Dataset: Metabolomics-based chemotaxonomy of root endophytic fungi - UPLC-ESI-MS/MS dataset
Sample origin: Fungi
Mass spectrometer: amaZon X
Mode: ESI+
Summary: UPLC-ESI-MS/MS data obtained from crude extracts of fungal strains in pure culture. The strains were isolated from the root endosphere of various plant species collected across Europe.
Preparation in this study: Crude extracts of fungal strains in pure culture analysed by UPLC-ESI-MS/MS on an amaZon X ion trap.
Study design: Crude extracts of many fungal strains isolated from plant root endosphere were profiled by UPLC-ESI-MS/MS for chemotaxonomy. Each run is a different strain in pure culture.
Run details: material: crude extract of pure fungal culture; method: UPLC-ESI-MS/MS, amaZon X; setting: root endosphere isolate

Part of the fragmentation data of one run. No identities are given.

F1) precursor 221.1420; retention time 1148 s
217.928 21
214.960 20
214.084 18
204.896 11
203.093 100
201.958 49
199.928 10
193.069 54
192.866 11
191.039 29
178.952 62
177.116 29
161.091 18
151.084 13
150.116 35
149.081 17
140.959 10
138.990 13
111.108 10

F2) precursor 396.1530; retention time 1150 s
381.202 20
379.323 100
378.345 61
377.247 61
376.252 54
364.268 19
363.254 94
338.199 33
337.227 37
336.193 23
311.185 25
293.159 24
271.210 60
270.224 39
269.190 69
268.113 27
253.163 70
252.169 19
251.108 60
213.194 26
211.090 20
171.105 18

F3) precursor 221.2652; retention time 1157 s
216.116 21
203.141 100
202.120 9
201.905 75
201.045 45
192.987 86
191.213 44
177.918 18
177.132 33
174.085 11
173.177 13
169.022 13
164.959 19
163.073 43
151.178 22
145.115 11
137.007 42
123.060 23
121.989 47
121.143 28
110.997 92
107.015 49

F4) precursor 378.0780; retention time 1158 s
360.248 19
357.109 22
356.090 23
323.154 18
309.220 48
295.192 84
293.197 35
283.129 19
267.085 21
253.126 100
251.186 63
225.134 29
213.121 18
211.175 25
197.108 44
185.199 20
183.132 30
171.094 85
159.113 70
157.151 40
155.108 19
145.006 19
